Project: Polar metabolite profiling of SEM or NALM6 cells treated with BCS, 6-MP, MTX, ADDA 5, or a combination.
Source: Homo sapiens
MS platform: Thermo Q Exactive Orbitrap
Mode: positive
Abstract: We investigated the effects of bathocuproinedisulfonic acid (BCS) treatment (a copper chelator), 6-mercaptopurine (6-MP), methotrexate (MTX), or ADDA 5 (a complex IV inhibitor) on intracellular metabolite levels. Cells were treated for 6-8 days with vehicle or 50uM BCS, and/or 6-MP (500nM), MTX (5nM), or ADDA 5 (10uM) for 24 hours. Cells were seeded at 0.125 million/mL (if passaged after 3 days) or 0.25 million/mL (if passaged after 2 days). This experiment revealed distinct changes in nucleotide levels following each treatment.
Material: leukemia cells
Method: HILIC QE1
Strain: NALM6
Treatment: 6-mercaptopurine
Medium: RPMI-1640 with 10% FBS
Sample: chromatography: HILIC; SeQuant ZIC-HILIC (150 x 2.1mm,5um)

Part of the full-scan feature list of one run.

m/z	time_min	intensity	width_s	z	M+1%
124.101	5.33	9.6e4	10	-	-
362.107	5.33	9.6e4	8	-	-
306.118	5.33	9.5e4	22	-	-
89.071	5.33	8.8e4	29	-	-
113.023	5.36	2.9e5	40	-	-
138.076	5.36	1.8e5	32	-	-
292.113	5.36	1.5e5	75	-	-
522.251	5.36	1.4e5	43	-	-
538.111	5.36	8.1e4	22	-	-
143.081	5.39	6.8e5	56	-	-
438.124	5.39	2.3e5	22	-	-
274.091	5.39	1.2e5	38	-	-
198.185	5.39	1.0e5	40	-	-
160.096	5.39	9.7e4	35	-	-
276.195	5.39	9.1e4	11	-	-
225.086	5.41	7.0e5	22	-	-
231.108	5.41	1.7e5	16	-	-
258.097	5.41	7.6e4	29	-	-
214.081	5.44	1.7e5	16	-	-
275.074	5.44	1.6e5	35	-	-
305.141	5.44	1.1e5	24	-	-
158.117	5.47	2.2e5	27	-	-
407.129	5.47	8.6e4	30	-	-
329.134	5.47	8.2e4	21	-	-
172.141	5.47	7.8e4	16	-	-
237.196	5.49	5.9e5	51	1	20
189.087	5.49	5.5e5	21	-	-
72.044	5.49	2.5e5	38	-	-
205.191	5.49	2.3e5	27	-	-
129.102	5.49	1.8e5	21	-	-
525.280	5.49	1.0e5	53	-	-
403.117	5.49	9.5e4	16	-	-
129.065	5.49	9.4e4	34	-	-
254.120	5.49	9.2e4	22	-	-
102.058	5.49	8.4e4	13	-	-
349.123	5.52	1.0e5	26	-	-
147.091	5.52	9.3e4	42	-	-
811.601	5.52	7.8e4	10	-	-
103.058	5.55	4.6e5	29	-	-
146.081	5.55	1.5e5	50	-	-
148.096	5.55	8.8e4	10	-	-
130.086	5.55	7.7e4	11	-	-
383.101	5.57	1.5e5	66	-	-
221.085	5.57	9.8e4	11	-	-
150.127	5.57	9.6e4	40	-	-
386.072	5.57	9.5e4	14	-	-
268.102	5.57	8.6e4	18	-	-
288.070	5.57	7.8e4	19	-	-
747.607	5.57	6.8e4	19	-	-
124.051	5.60	2.6e5	13	-	-
410.101	5.60	2.5e5	26	-	-
428.084	5.60	1.6e5	13	-	-
210.060	5.60	1.4e5	22	-	-
194.117	5.60	1.1e5	35	-	-
211.180	5.60	1.0e5	32	-	-
332.097	5.60	9.5e4	24	-	-
240.050	5.60	9.1e4	11	-	-
347.108	5.60	8.7e4	14	-	-
373.123	5.60	8.5e4	16	-	-
192.050	5.63	5.4e5	19	-	-
410.073	5.63	2.0e5	16	-	-
191.066	5.63	1.3e5	58	-	-
177.087	5.63	1.2e5	24	-	-
307.113	5.63	1.0e5	13	-	-
282.132	5.63	9.8e4	37	-	-
312.126	5.63	8.6e4	45	-	-
184.072	5.63	8.3e4	16	-	-
140.070	5.63	7.2e4	22	-	-
166.086	5.63	7.1e4	13	-	-
306.081	5.63	6.9e4	14	-	-
160.133	5.65	4.8e5	24	-	-
183.193	5.65	2.0e5	35	-	-
274.074	5.65	1.5e5	32	-	-
158.081	5.65	9.9e4	24	-	-
252.047	5.65	8.2e4	13	-	-
362.107	5.65	8.1e4	16	-	-
202.082	5.65	8.1e4	10	-	-
276.107	5.68	2.9e5	16	-	-
150.076	5.68	1.2e5	16	-	-
301.102	5.68	1.0e5	18	-	-
260.185	5.68	8.7e4	35	-	-
188.128	5.68	8.0e4	14	-	-
595.243	5.68	5.8e4	11	-	-
152.056	5.71	6.6e5	16	-	-
218.065	5.71	2.6e5	16	-	-
134.117	5.71	1.5e5	19	-	-
339.129	5.71	9.4e4	29	-	-
484.253	5.71	8.2e4	13	-	-
270.058	5.71	7.7e4	19	-	-
295.053	5.73	5.4e5	35	-	-
344.212	5.73	5.1e5	27	-	-
146.044	5.73	3.6e5	14	-	-
246.108	5.73	1.9e5	14	-	-
246.097	5.73	1.8e5	83	-	-
180.050	5.73	1.2e5	6	-	-
123.096	5.73	1.2e5	11	-	-
185.164	5.73	1.1e5	19	-	-
213.048	5.73	1.1e5	11	-	-
199.144	5.73	1.0e5	45	-	-
232.042	5.73	9.3e4	18	-	-
